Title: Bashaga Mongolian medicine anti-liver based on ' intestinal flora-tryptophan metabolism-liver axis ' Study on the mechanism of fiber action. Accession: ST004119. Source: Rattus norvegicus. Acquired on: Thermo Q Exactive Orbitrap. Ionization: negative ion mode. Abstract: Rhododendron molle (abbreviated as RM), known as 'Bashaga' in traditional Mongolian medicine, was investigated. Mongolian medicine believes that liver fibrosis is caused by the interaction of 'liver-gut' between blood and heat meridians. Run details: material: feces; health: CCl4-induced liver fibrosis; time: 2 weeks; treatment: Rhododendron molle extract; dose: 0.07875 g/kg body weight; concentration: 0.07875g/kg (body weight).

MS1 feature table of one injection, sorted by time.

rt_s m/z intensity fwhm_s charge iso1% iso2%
666 399.1841 1.6e5 17 - - -
666 463.3791 1.3e5 9 - - -
666 356.1603 8.7e4 17 - - -
666 121.9428 7.4e4 37 - - -
666 251.0922 2.9e4 45 - - -
668 115.8866 1.1e5 41 - - -
670 370.9442 8.1e4 37 - - -
670 425.2579 5.2e4 15 - - -
672 467.2833 3.3e5 17 1 36 -
672 499.3094 3.0e5 28 1 27 -
672 430.1760 1.6e5 6 - - -
672 381.1738 1.5e5 15 - - -
672 437.2361 1.2e5 13 - - -
672 157.0108 9.6e4 13 - - -
672 691.3859 8.3e4 15 - - -
672 369.1736 6.7e4 13 - - -
672 475.2866 6.4e4 6 - - -
672 208.9766 3.1e4 13 - - -
674 367.1579 3.6e5 13 1 21 -
674 613.4444 1.4e5 15 - - -
674 279.0094 1.0e5 13 - - -
674 367.2638 9.1e4 7 - - -
674 535.2734 9.0e4 13 - - -
674 479.2833 8.1e4 24 - - -
674 350.9280 7.0e4 19 - - -
674 236.9491 5.9e4 11 - - -
674 603.4630 3.1e4 15 - - -
674 353.2005 2.9e4 13 - - -
676 380.3168 5.0e5 15 1 30 -
676 313.2384 4.4e5 11 - - -
676 480.2417 2.0e5 11 - - -
676 543.3352 7.9e4 9 - - -
676 310.8417 7.7e4 28 - - -
676 377.2002 6.5e4 17 - - -
676 238.8353 5.7e4 28 - - -
678 340.2854 2.5e5 9 - - -
678 284.8412 1.5e5 32 - - -
678 174.0011 8.0e4 19 - - -
678 223.8405 7.6e4 26 - - -
678 652.4407 6.2e4 9 - - -
681 517.2623 5.3e5 11 1 35 -
681 463.3429 3.6e5 15 1 33 -
681 602.2393 1.7e5 9 - - -
681 485.3248 1.4e5 9 - - -
681 324.2544 1.1e5 6 - - -
681 219.8716 5.4e4 26 - - -
681 214.9526 4.8e4 19 - - -
681 120.8954 4.6e4 21 - - -
683 511.3096 5.1e5 21 1 32 -
683 495.2783 1.1e5 19 - - -
683 116.9313 7.9e4 15 - - -
685 314.8788 9.9e4 19 - - -
685 269.2121 7.8e4 9 - - -
685 244.8485 6.4e4 21 - - -
685 387.9346 5.4e4 62 - - -
687 201.8582 4.1e5 41 - - -
687 222.8403 3.1e5 39 - - -
687 198.8636 2.2e5 45 - - -
687 453.2944 1.4e5 6 - - -
687 323.8131 8.1e4 28 - - -
687 286.8835 7.7e4 24 - - -
687 295.9227 7.2e4 26 - - -
687 399.8558 6.2e4 13 - - -
687 213.8185 4.9e4 9 - - -
687 220.8457 4.8e4 28 - - -
687 332.9319 4.6e4 36 - - -
689 218.8244 8.8e4 15 - - -
689 197.8072 5.7e4 24 - - -
691 169.8329 1.0e5 17 - - -
691 195.8101 9.6e4 17 - - -
691 255.7908 5.9e4 21 - - -
691 180.8413 5.7e4 9 - - -
691 506.2907 5.4e4 11 - - -
693 528.2420 5.7e5 11 1 33 -
693 234.8194 4.8e5 58 - - -
693 299.2589 4.4e5 13 1 18 -
693 405.1736 3.4e5 9 - - -
693 530.3097 3.3e5 11 - - -
693 468.2417 3.2e5 19 - - -
693 513.3196 2.5e5 9 - - -
693 119.9457 2.4e5 99 - - -
693 353.1424 2.0e5 11 - - -
693 134.8988 1.5e5 26 - - -
693 689.3714 1.4e5 13 - - -
693 467.3132 1.3e5 9 - - -
693 134.8879 1.2e5 30 - - -
693 513.2934 9.7e4 11 - - -
693 621.4722 9.4e4 11 - - -
693 167.8357 7.4e4 19 - - -
693 134.8514 7.2e4 13 - - -
693 363.9869 7.1e4 13 - - -
693 611.4277 6.6e4 15 - - -
693 563.5042 6.3e4 17 - - -
693 183.9159 6.3e4 11 - - -
693 134.9348 4.7e4 30 - - -
696 379.1582 3.7e5 6 - - -
696 399.1843 2.2e5 9 - - -
696 467.2830 2.1e5 9 - - -
696 771.6444 1.9e5 9 - - -
696 598.5164 1.5e5 11 - - -
